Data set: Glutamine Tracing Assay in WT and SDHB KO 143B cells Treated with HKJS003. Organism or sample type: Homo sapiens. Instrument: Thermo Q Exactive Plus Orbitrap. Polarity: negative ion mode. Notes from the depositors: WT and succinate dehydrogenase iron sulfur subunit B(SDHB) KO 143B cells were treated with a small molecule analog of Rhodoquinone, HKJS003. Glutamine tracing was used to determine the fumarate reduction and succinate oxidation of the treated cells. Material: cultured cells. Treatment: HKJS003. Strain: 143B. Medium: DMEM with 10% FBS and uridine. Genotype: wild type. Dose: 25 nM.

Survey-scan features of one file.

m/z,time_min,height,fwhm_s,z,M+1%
113.060,8.25,8.5e4,21,-,-
301.066,8.25,8.0e4,16,-,-
364.092,8.25,7.9e4,14,-,-
257.079,8.25,7.2e4,11,-,-
117.045,8.25,7.2e4,8,-,-
277.095,8.25,6.2e4,3,-,-
477.050,8.25,5.3e4,8,-,-
418.001,8.26,6.7e4,11,-,-
168.043,8.27,3.2e5,14,-,-
89.055,8.27,3.0e5,14,-,-
125.003,8.27,2.9e5,14,-,-
277.088,8.27,2.5e5,11,-,-
146.058,8.27,2.3e5,13,-,-
120.019,8.27,2.2e5,10,-,-
135.019,8.27,1.8e5,10,-,-
203.057,8.27,1.7e5,6,-,-
177.041,8.27,1.5e5,7,-,-
147.055,8.27,1.5e5,20,-,-
286.061,8.27,1.1e5,10,-,-
219.088,8.27,1.1e5,7,-,-
259.095,8.27,1.1e5,6,-,-
97.110,8.27,1.0e5,14,-,-
507.151,8.27,8.9e4,17,-,-
231.089,8.27,8.3e4,4,-,-
172.070,8.27,7.9e4,7,-,-
298.143,8.27,7.4e4,6,-,-
321.123,8.27,7.3e4,8,-,-
254.105,8.27,7.0e4,7,-,-
229.073,8.27,7.0e4,4,-,-
424.072,8.27,6.4e4,13,-,-
262.095,8.27,6.1e4,4,-,-
293.116,8.27,5.2e4,4,-,-
245.079,8.27,5.1e4,11,-,-
103.034,8.30,2.3e5,17,-,-
103.047,8.30,1.4e5,13,-,-
514.153,8.30,1.2e5,12,-,-
182.964,8.30,1.1e5,8,-,-
286.978,8.30,9.0e4,16,-,-
96.044,8.30,8.1e4,7,-,-
117.020,8.32,2.9e5,6,-,-
87.039,8.32,2.7e5,16,-,-
135.067,8.32,1.8e5,10,-,-
815.183,8.32,1.6e5,11,-,-
97.003,8.32,1.4e5,7,-,-
162.030,8.32,1.3e5,10,-,-
188.093,8.32,1.1e5,13,-,-
141.066,8.32,1.0e5,6,-,-
94.040,8.32,9.4e4,6,-,-
361.073,8.32,9.0e4,10,-,-
809.099,8.32,8.4e4,13,-,-
446.067,8.32,8.3e4,14,-,-
271.095,8.32,7.8e4,4,-,-
335.096,8.32,7.6e4,18,-,-
242.069,8.32,7.6e4,7,-,-
73.568,8.32,7.0e4,8,-,-
272.008,8.32,6.4e4,14,-,-
263.105,8.32,6.1e4,4,-,-
458.022,8.32,6.0e4,8,-,-
275.089,8.32,5.9e4,10,-,-
480.203,8.33,1.9e5,17,-,-
129.031,8.35,2.4e5,7,-,-
320.124,8.35,1.2e5,21,-,-
235.075,8.35,1.1e5,11,1,13
155.070,8.35,9.3e4,17,-,-
283.075,8.35,9.2e4,14,-,-
144.110,8.35,7.8e4,8,-,-
83.013,8.35,7.6e4,20,-,-
319.085,8.35,6.8e4,8,-,-
318.088,8.35,6.2e4,8,-,-
298.066,8.35,6.2e4,17,-,-
273.111,8.35,5.6e4,8,-,-
515.151,8.35,7.4e4,20,-,-
176.059,8.37,3.3e5,11,-,-
343.109,8.37,1.5e5,17,-,-
474.132,8.37,1.4e5,17,-,-
326.131,8.37,1.3e5,19,-,-
117.019,8.37,1.2e5,6,-,-
136.056,8.37,1.1e5,7,-,-
155.107,8.37,6.8e4,16,-,-
232.059,8.37,8.3e4,11,-,-
655.265,8.37,5.4e4,11,-,-
466.124,8.39,2.9e5,10,1,18
127.075,8.39,1.1e5,17,-,-
130.094,8.39,8.4e4,18,-,-
236.073,8.39,7.4e4,6,-,-
111.008,8.39,7.2e4,8,-,-
173.055,8.39,7.2e4,6,-,-
335.053,8.39,6.8e4,9,-,-
93.000,8.39,6.4e4,6,-,-
117.068,8.39,5.3e4,6,-,-
502.198,8.40,2.0e5,10,-,-
313.072,8.40,6.1e4,7,-,-
171.042,8.42,2.0e5,14,-,-
341.109,8.42,1.5e5,12,1,31
163.051,8.42,1.2e5,13,-,-
237.050,8.42,1.0e5,6,-,-
97.028,8.42,7.7e4,18,-,-
147.069,8.42,7.4e4,9,-,-
341.067,8.42,5.8e4,7,-,-
100.076,8.42,5.6e4,7,-,-
272.032,8.42,5.4e4,7,-,-
494.190,8.44,1.5e5,9,1,13
326.038,8.44,1.4e5,24,-,-
363.119,8.44,1.1e5,7,-,-
199.133,8.44,1.0e5,14,-,-
368.136,8.44,9.2e4,7,-,-
369.132,8.44,8.4e4,7,-,-
340.070,8.44,6.0e4,9,-,-
385.101,8.44,5.2e4,6,-,-
349.117,8.44,7.9e4,7,-,-
126.055,8.46,1.1e5,17,-,-
74.992,8.46,1.0e5,14,-,-
141.091,8.46,1.0e5,18,-,-
158.054,8.46,9.8e4,7,-,-
172.051,8.46,8.8e4,14,-,-
80.010,8.46,7.4e4,7,-,-
220.084,8.46,6.9e4,7,-,-
327.122,8.47,6.2e4,11,-,-
172.957,8.49,1.6e5,9,-,-
119.060,8.49,1.6e5,11,-,-
147.030,8.49,1.6e5,9,-,-
176.082,8.49,1.1e5,13,-,-
177.041,8.49,8.9e4,9,-,-
162.030,8.49,8.4e4,7,-,-
140.071,8.49,7.1e4,13,-,-
94.992,8.49,7.0e4,7,-,-
153.091,8.49,7.0e4,13,-,-
96.044,8.49,5.6e4,6,-,-
293.996,8.49,5.5e4,4,-,-
117.020,8.51,2.0e5,9,-,-
100.984,8.51,1.3e5,21,-,-
431.092,8.51,1.2e5,14,1,19
262.070,8.51,1.2e5,9,-,-
182.963,8.51,9.5e4,13,-,-
182.046,8.51,9.4e4,6,-,-
207.088,8.51,9.0e4,6,-,-
109.003,8.51,8.2e4,6,-,-
225.099,8.51,7.4e4,13,-,-
153.030,8.51,7.1e4,13,-,-
103.998,8.51,7.0e4,17,-,-
108.032,8.51,6.7e4,6,-,-
137.071,8.51,6.7e4,7,-,-
212.057,8.51,6.7e4,7,-,-
218.104,8.51,6.6e4,7,-,-
215.068,8.51,6.1e4,10,-,-
168.077,8.51,5.3e4,6,-,-
103.039,8.54,1.1e5,26,-,-
144.110,8.54,9.2e4,10,-,-
266.084,8.54,8.0e4,7,-,-
189.041,8.54,6.8e4,10,-,-
112.998,8.54,6.2e4,11,-,-
197.082,8.54,6.1e4,7,-,-
116.079,8.54,5.8e4,6,-,-
88.003,8.56,1.2e5,16,-,-
265.085,8.56,9.1e4,11,-,-
117.068,8.56,8.0e4,6,-,-
243.062,8.56,6.9e4,14,-,-
663.139,8.56,6.4e4,11,-,-
334.072,8.56,1.9e5,16,-,-
636.144,8.56,8.7e4,11,-,-
641.159,8.58,2.0e5,10,1,40
619.176,8.58,1.8e5,9,1,42
194.905,8.58,1.4e5,17,-,-
152.534,8.58,1.0e5,9,-,-
143.045,8.58,1.0e5,11,-,-
155.042,8.58,8.4e4,9,-,-
624.192,8.58,6.8e4,9,-,-
305.046,8.58,5.9e4,9,-,-
344.033,8.58,5.1e4,17,-,-
640.161,8.59,2.4e5,9,-,-
618.253,8.59,2.3e5,10,1,46
288.066,8.59,1.2e5,12,-,-
646.175,8.59,1.0e5,10,1,50
329.055,8.59,9.0e4,17,-,-
406.002,8.59,7.7e4,12,1,27
657.126,8.59,6.0e4,11,1,59
652.300,8.59,5.3e4,11,1,47
178.061,8.61,1.7e5,13,-,-
142.040,8.61,1.6e5,13,-,-
155.035,8.61,1.6e5,13,-,-
613.162,8.61,1.4e5,9,1,62
115.029,8.61,1.0e5,10,-,-
111.008,8.61,9.8e4,6,-,-
141.030,8.61,9.8e4,11,-,-
638.284,8.61,9.4e4,11,1,34
137.986,8.61,7.9e4,16,-,-
76.519,8.61,6.6e4,6,-,-
609.254,8.61,5.4e4,10,-,-
294.080,8.61,5.3e4,11,-,-
332.065,8.61,5.1e4,7,-,-
632.269,8.61,2.0e5,10,1,53
278.103,8.61,1.6e5,12,-,-
624.268,8.61,1.1e5,10,1,38
604.238,8.61,8.1e4,10,1,42
645.177,8.61,7.1e4,10,-,-
293.083,8.61,7.0e4,11,-,-
651.302,8.61,6.7e4,11,-,-
647.287,8.61,5.8e4,10,-,-
662.142,8.61,5.4e4,11,-,-
304.061,8.61,5.3e4,10,-,-
635.144,8.63,1.8e5,12,-,-
138.030,8.63,1.8e5,60,-,-
618.178,8.63,1.5e5,9,-,-
98.035,8.63,1.4e5,11,-,-
623.270,8.63,1.3e5,10,-,-
286.061,8.63,1.1e5,12,-,-
123.030,8.63,8.3e4,9,-,-
273.086,8.63,8.1e4,12,-,-
254.079,8.63,7.2e4,13,-,-
213.149,8.63,6.8e4,16,-,-
141.066,8.63,6.3e4,10,-,-
275.099,8.63,5.8e4,10,-,-
238.085,8.63,5.8e4,11,-,-
277.106,8.63,2.3e5,13,-,-
637.286,8.63,1.2e5,10,-,-
105.031,8.65,2.2e5,16,-,-
338.067,8.65,7.6e4,10,-,-
343.083,8.65,5.8e4,6,-,-
331.069,8.65,5.8e4,16,-,-
306.095,8.66,1.6e5,12,-,-
646.284,8.66,1.1e5,11,-,-
259.095,8.66,1.1e5,11,-,-
543.116,8.66,6.0e4,10,-,-
362.994,8.66,5.4e4,6,-,-
152.052,8.68,3.3e5,10,-,-
190.073,8.68,3.2e5,19,-,-
117.020,8.68,3.2e5,6,-,-
196.062,8.68,3.0e5,9,-,-
228.089,8.68,2.9e5,4,-,-
147.031,8.68,2.8e5,7,-,-
135.055,8.68,2.7e5,40,-,-
212.094,8.68,2.5e5,10,-,-
200.094,8.68,2.3e5,11,-,-
161.082,8.68,2.3e5,11,-,-
156.056,8.68,2.3e5,9,-,-
135.067,8.68,2.2e5,33,-,-
174.078,8.68,2.1e5,17,-,-
521.133,8.68,2.0e5,10,1,35
159.030,8.68,2.0e5,9,-,-
158.071,8.68,2.0e5,24,-,-
226.073,8.68,2.0e5,4,-,-
203.057,8.68,1.9e5,6,-,-
230.105,8.68,1.9e5,4,-,-
229.084,8.68,1.8e5,6,-,-
216.052,8.68,1.7e5,8,-,-
213.078,8.68,1.7e5,19,-,-
232.084,8.68,1.6e5,4,-,-
217.073,8.68,1.6e5,9,-,-
251.105,8.68,1.5e5,6,-,-
253.084,8.68,1.5e5,4,-,-
257.116,8.68,1.5e5,5,-,-
324.105,8.68,1.4e5,13,-,-
117.045,8.68,1.4e5,9,-,-
169.051,8.68,1.4e5,17,-,-
152.119,8.68,1.3e5,11,-,-
148.062,8.68,1.3e5,11,-,-
212.057,8.68,1.1e5,6,-,-
246.100,8.68,9.5e4,6,-,-
264.100,8.68,9.5e4,6,-,-
285.111,8.68,8.2e4,6,-,-
238.074,8.68,8.1e4,6,-,-
260.116,8.68,7.9e4,6,-,-
241.121,8.68,7.5e4,6,-,-
305.127,8.68,7.4e4,7,-,-
229.073,8.68,7.2e4,4,-,-
238.109,8.68,7.1e4,6,-,-
250.094,8.68,6.7e4,4,1,24
231.089,8.68,6.6e4,4,-,-
231.100,8.68,6.5e4,6,-,-
253.121,8.68,6.5e4,6,-,-
242.069,8.68,6.5e4,6,-,-
287.127,8.68,6.1e4,6,-,-
306.111,8.68,6.0e4,9,-,-
221.104,8.68,5.9e4,4,-,-
284.127,8.68,5.9e4,4,-,-
307.115,8.68,5.8e4,16,-,-
276.101,8.68,5.5e4,6,-,-
279.100,8.68,5.4e4,6,-,-
526.150,8.68,1.3e5,7,-,-
200.057,8.70,2.9e5,10,-,-
183.067,8.70,2.9e5,10,-,-
158.035,8.70,2.6e5,10,-,-
205.073,8.70,2.5e5,13,-,-
203.093,8.70,2.4e5,19,-,-
191.057,8.70,2.2e5,31,-,-
237.089,8.70,2.2e5,5,-,-
204.089,8.70,1.9e5,19,-,-
174.047,8.70,1.9e5,8,-,-
132.019,8.70,1.9e5,17,-,-
172.051,8.70,1.9e5,7,-,-
182.046,8.70,1.8e5,10,-,-
135.019,8.70,1.7e5,7,-,-
110.984,8.70,1.6e5,10,-,-
185.046,8.70,1.6e5,7,-,-
176.082,8.70,1.6e5,7,-,-
252.100,8.70,1.5e5,5,-,-
222.078,8.70,1.5e5,4,-,-
230.068,8.70,1.5e5,4,-,-
242.105,8.70,1.5e5,8,-,-
223.074,8.70,1.4e5,4,-,-
267.100,8.70,1.4e5,5,-,-
75.020,8.70,1.3e5,14,-,-
244.084,8.70,1.3e5,4,-,-
240.089,8.70,1.1e5,5,-,-
227.069,8.70,1.1e5,4,-,-
527.147,8.70,1.1e5,9,-,-
282.111,8.70,1.1e5,6,-,-
226.110,8.70,9.9e4,6,-,-
273.111,8.70,9.9e4,6,-,-
266.116,8.70,8.4e4,6,-,-
240.100,8.70,8.3e4,4,-,-
226.084,8.70,8.0e4,5,-,-
213.017,8.70,8.0e4,8,-,-
257.080,8.70,7.9e4,4,-,-
249.089,8.70,7.6e4,10,-,-
256.096,8.70,7.6e4,6,-,-
234.100,8.70,7.4e4,4,-,-
342.087,8.70,7.4e4,6,-,-
349.090,8.70,7.3e4,8,-,-
294.111,8.70,7.1e4,6,-,-
254.105,8.70,7.0e4,6,-,-
269.080,8.70,7.0e4,6,-,-
281.116,8.70,6.8e4,6,-,-
111.044,8.70,6.6e4,17,-,-
360.050,8.70,6.4e4,10,-,-
246.968,8.70,6.2e4,3,-,-
274.095,8.70,6.1e4,4,-,-
270.111,8.70,5.9e4,6,-,-
290.116,8.70,5.6e4,3,-,-
250.085,8.70,5.4e4,6,-,-
326.100,8.70,5.3e4,10,-,-
468.130,8.71,6.7e4,11,-,-
348.094,8.71,6.4e4,10,-,-
325.115,8.72,2.3e5,11,-,-
320.098,8.72,1.9e5,10,-,-
187.983,8.72,1.5e5,10,-,-
388.101,8.72,1.3e5,7,-,-
322.091,8.72,1.2e5,10,-,-
361.047,8.72,9.9e4,8,-,-
389.098,8.72,8.8e4,7,-,-
325.102,8.72,8.4e4,14,-,-
94.040,8.72,7.8e4,7,-,-
245.971,8.72,6.4e4,7,-,-
309.132,8.72,6.4e4,7,-,-
320.085,8.72,6.3e4,9,-,-
321.095,8.75,2.8e5,12,-,-
104.055,8.75,2.3e5,7,-,-
156.029,8.75,2.0e5,13,-,-
327.109,8.75,1.6e5,12,-,-
250.988,8.75,1.6e5,10,-,-
188.981,8.75,1.1e5,8,-,-
169.024,8.75,1.1e5,14,-,-
397.115,8.75,1.1e5,9,-,-
168.027,8.75,8.1e4,7,-,-
323.109,8.75,7.7e4,11,-,-
489.144,8.75,5.9e4,9,-,-
267.073,8.75,5.2e4,8,-,-
151.074,8.77,1.8e5,11,-,-
251.985,8.77,1.3e5,10,-,-
127.075,8.77,1.1e5,68,-,-
115.016,8.77,1.0e5,21,-,-
221.154,8.77,8.0e4,10,-,-
296.127,8.77,6.9e4,4,-,-
250.145,8.77,6.4e4,6,-,-
171.037,8.77,6.4e4,6,-,-
234.100,8.77,6.1e4,10,-,-
323.101,8.77,5.5e4,4,-,-
252.089,8.77,5.4e4,4,-,-
335.126,8.80,3.2e5,8,1,4
118.032,8.80,1.4e5,13,-,-
195.033,8.80,1.2e5,20,-,-
119.029,8.80,1.1e5,19,-,-
103.998,8.80,1.0e5,27,-,-
330.109,8.80,8.2e4,7,-,-
332.122,8.80,6.2e4,7,-,-
120.069,8.80,5.1e4,6,-,-
334.129,8.82,2.8e5,10,-,-
154.027,8.82,1.5e5,11,-,-
151.039,8.82,9.9e4,33,-,-
217.073,8.82,9.8e4,20,-,-
131.090,8.82,9.6e4,21,-,-
329.112,8.82,7.6e4,10,-,-
140.071,8.82,6.8e4,7,-,-
352.997,8.82,6.6e4,7,-,-
221.067,8.82,5.3e4,7,-,-
117.020,8.84,2.0e5,7,-,-
155.035,8.84,1.7e5,19,-,-
169.051,8.84,1.6e5,36,-,-
211.073,8.84,1.5e5,21,-,-
199.073,8.84,1.4e5,21,-,-
142.040,8.84,1.2e5,20,-,-
215.068,8.84,8.4e4,10,-,-
172.070,8.84,8.4e4,17,-,-
220.084,8.84,8.3e4,3,-,-
218.104,8.84,8.3e4,23,-,-
192.077,8.84,7.7e4,20,-,-
246.063,8.84,7.7e4,10,-,-
219.088,8.84,7.6e4,10,-,-
216.052,8.84,6.4e4,7,-,-
238.085,8.84,5.7e4,4,-,-
